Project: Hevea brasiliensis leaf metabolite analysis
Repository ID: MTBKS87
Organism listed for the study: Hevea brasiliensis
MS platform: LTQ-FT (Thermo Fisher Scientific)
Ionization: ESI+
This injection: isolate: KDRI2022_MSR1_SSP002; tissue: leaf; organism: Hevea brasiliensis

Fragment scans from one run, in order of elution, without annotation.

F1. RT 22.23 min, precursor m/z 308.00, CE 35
174.98;8  180.15;3  202.07;28  208.11;8  209.10;10  216.11;2  223.06;2  238.04;3  244.04;89  245.15;12  265.96;53  280.02;100

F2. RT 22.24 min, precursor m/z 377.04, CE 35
215.13;2  308.00;29  308.99;100

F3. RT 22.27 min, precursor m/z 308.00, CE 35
175.06;8  180.05;3  201.98;28  208.11;6  209.16;9  216.07;2  222.89;2  238.08;3  244.05;89  245.04;13  265.94;55  280.02;100

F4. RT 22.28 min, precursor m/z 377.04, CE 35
308.01;28  308.99;100

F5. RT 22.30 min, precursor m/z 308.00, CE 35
175.01;10  180.15;3  201.96;30  208.09;8  209.17;10  223.04;2  238.09;2  244.07;92  245.07;13  265.92;52  280.04;100

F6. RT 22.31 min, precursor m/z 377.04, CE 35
307.98;31  308.98;100

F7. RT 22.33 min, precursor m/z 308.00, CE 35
175.10;8  180.17;3  202.08;31  208.09;7  209.09;9  216.15;2  223.04;2  237.96;3  244.08;83  245.05;11  265.94;53  280.02;100

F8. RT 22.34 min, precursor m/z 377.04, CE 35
308.00;28  308.99;100

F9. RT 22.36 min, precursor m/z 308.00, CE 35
175.10;10  180.10;3  202.00;27  208.10;7  209.10;9  222.96;2  238.10;3  244.07;87  245.06;12  265.95;54  280.01;100

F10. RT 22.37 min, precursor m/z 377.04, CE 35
308.01;30  309.00;100

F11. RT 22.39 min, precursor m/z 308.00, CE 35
175.00;9  180.10;3  202.00;27  208.14;7  209.20;9  216.11;2  223.08;2  237.99;3  244.05;90  245.07;12  265.94;53  280.02;100

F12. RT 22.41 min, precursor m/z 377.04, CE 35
307.97;31  308.97;100

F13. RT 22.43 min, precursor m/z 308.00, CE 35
174.99;9  180.07;3  201.97;31  208.11;7  209.20;10  216.16;2  238.04;3  244.06;88  245.07;13  265.94;52  280.09;100

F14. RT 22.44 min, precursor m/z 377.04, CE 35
215.21;3  308.00;29  309.00;100

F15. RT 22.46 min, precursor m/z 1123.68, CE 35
863.48;3  994.60;7  1037.63;4  1065.61;100  1066.60;3  1095.65;4  1105.68;25

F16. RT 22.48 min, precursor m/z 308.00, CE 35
175.09;9  180.07;3  202.00;31  208.09;8  209.19;10  216.11;3  223.07;2  238.05;3  244.07;92  245.15;13  265.94;54  280.00;100

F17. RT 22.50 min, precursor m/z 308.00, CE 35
175.04;9  180.06;4  202.09;29  208.07;8  209.11;8  216.12;3  223.05;3  237.99;3  244.05;90  245.13;12  265.96;54  280.00;100

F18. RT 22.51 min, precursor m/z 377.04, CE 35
215.16;4  307.98;29  308.98;100

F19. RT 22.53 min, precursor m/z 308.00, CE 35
175.08;8  180.05;3  202.10;29  208.11;8  209.19;9  216.07;2  223.09;2  238.06;3  244.03;90  245.04;12  265.95;52  280.00;100

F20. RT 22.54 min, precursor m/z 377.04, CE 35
215.17;4  307.98;30  308.98;100

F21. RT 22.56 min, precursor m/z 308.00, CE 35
175.01;9  180.13;3  202.06;29  208.10;7  209.14;10  216.06;2  223.03;2  238.01;3  244.05;86  245.12;12  265.95;51  280.02;100

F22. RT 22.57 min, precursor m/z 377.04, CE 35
215.24;4  308.00;30  308.96;100

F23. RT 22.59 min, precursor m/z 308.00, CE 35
175.10;8  180.09;3  202.09;28  208.08;8  209.12;10  216.15;2  238.01;3  244.03;89  245.07;13  265.93;53  280.01;100

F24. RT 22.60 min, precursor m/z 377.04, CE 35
215.25;8  308.01;31  309.00;100

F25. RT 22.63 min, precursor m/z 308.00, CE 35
175.07;9  180.09;4  202.08;29  208.09;7  209.19;9  216.14;2  222.98;2  238.00;3  244.04;89  245.11;12  265.98;50  280.02;100

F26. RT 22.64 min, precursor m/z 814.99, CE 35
242.06;6  244.12;5  344.03;7  345.32;3  346.00;20  347.94;8  437.98;29  439.12;13  439.98;100  441.01;12  441.98;54  455.53;4  456.43;4  457.50;18  458.70;3  459.61;7  531.93;4  533.22;3  533.99;14  534.98;3  535.97;7  619.19;7  621.30;3  685.76;3  686.70;3  722.94;3  742.50;4  743.48;5

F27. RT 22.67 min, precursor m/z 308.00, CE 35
175.10;8  180.03;3  202.01;28  208.09;8  209.17;8  216.14;2  222.99;2  238.04;3  244.04;87  245.10;11  265.97;54  280.03;100

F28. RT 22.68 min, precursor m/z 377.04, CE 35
215.25;3  307.98;29  308.97;100

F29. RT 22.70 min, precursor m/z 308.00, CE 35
175.03;8  180.11;3  202.01;28  208.11;8  209.10;8  223.06;2  238.04;4  244.05;92  245.07;13  265.97;50  280.02;100

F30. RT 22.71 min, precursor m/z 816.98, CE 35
242.15;9  244.09;3  342.05;3  344.00;9  345.91;19  347.05;2  347.97;9  438.01;33  439.19;14  439.96;100  441.07;14  441.97;51  455.62;5  457.01;8  457.69;10  458.87;4  459.75;5  531.99;5  533.99;17  534.94;2  536.06;8  619.14;5  621.17;5  685.99;3  722.88;2  742.58;2  743.46;3

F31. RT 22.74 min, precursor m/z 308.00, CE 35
174.98;9  180.09;3  202.02;28  208.06;8  209.16;9  216.14;2  237.98;3  244.04;89  245.05;12  265.95;55  280.00;100

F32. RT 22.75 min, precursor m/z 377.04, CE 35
215.20;3  307.97;32  308.97;100

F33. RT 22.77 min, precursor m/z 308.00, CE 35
175.01;10  180.19;3  202.11;29  208.06;7  209.08;10  216.05;3  222.90;2  238.07;3  244.04;94  245.12;13  265.97;54  280.00;100

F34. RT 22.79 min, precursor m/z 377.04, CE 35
215.17;4  307.98;31  308.94;100

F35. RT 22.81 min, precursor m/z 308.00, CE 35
175.00;9  180.09;3  201.99;29  208.08;7  209.16;9  216.04;2  222.92;3  237.98;3  244.07;92  245.04;13  265.96;56  279.99;100

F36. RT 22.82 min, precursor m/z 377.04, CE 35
215.17;4  307.97;31  308.97;100

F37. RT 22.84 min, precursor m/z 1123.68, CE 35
863.51;2  994.60;7  1037.64;4  1065.62;100  1066.62;3  1095.63;4  1105.67;24

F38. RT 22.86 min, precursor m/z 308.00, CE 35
175.06;8  180.07;3  202.00;28  208.09;7  209.11;10  216.01;2  222.95;2  237.98;2  244.03;84  245.14;14  266.05;53  280.02;100

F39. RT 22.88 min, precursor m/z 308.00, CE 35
174.99;8  180.04;3  201.99;28  208.07;7  209.11;9  216.03;2  223.01;2  237.97;3  244.04;93  245.07;12  265.92;55  280.00;100

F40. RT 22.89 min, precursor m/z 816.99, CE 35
242.03;6  244.15;5  259.94;2  343.95;10  345.03;3  345.98;17  348.05;6  437.99;28  439.12;11  439.98;100  441.00;14  442.00;49  455.63;4  456.57;3  457.54;14  458.75;3  459.61;5  532.02;4  533.90;18  534.99;3  535.98;8  619.12;7  621.14;4  722.93;3  742.55;3

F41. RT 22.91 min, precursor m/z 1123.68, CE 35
863.53;2  994.59;8  1037.64;4  1065.63;100  1066.70;4  1095.64;4  1105.64;25

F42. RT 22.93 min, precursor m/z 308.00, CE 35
175.03;10  180.13;3  202.02;30  208.08;9  209.15;10  216.08;2  223.01;2  238.02;3  244.04;88  245.05;12  265.96;56  280.01;100

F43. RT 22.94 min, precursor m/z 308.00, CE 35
174.99;9  180.09;3  201.99;30  208.13;7  209.12;10  216.11;2  238.06;3  244.08;89  245.09;13  265.94;53  280.03;100

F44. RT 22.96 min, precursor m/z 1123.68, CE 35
863.53;2  994.62;7  1037.64;4  1065.64;100  1066.66;3  1095.65;4  1105.68;24

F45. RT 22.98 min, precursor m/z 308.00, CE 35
175.09;7  180.11;3  202.01;29  208.05;9  209.14;9  216.09;2  222.99;2  244.04;92  245.12;15  266.04;55  279.99;100

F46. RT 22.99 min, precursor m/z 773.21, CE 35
303.16;40  345.28;4  413.10;2  431.22;3  449.16;7  465.13;100  610.95;29  626.92;45  686.63;3  755.31;3

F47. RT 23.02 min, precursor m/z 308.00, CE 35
175.07;10  180.14;4  202.00;31  208.13;8  209.13;9  222.94;2  237.97;3  244.05;91  245.06;14  265.93;54  279.98;100

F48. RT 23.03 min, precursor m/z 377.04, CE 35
215.21;3  308.01;29  308.99;100

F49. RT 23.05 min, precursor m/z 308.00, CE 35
174.99;9  180.15;4  201.99;29  208.10;7  209.10;9  216.05;2  223.01;2  237.99;3  244.06;88  245.12;13  265.95;52  280.01;100

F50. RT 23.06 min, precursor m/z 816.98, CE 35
242.19;5  244.08;5  343.92;8  345.18;3  345.96;17  347.99;7  437.98;28  439.16;10  439.96;100  441.05;14  441.98;50  455.69;4  456.91;6  457.64;11  458.94;3  459.65;6  531.92;2  533.94;15  534.98;2  535.94;6  617.15;2  619.15;8  621.05;4  686.09;2  722.97;2

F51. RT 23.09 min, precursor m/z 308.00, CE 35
175.07;9  180.14;3  202.06;26  208.08;7  209.09;9  216.08;2  223.05;2  238.02;3  244.06;87  245.07;12  266.03;52  280.00;100
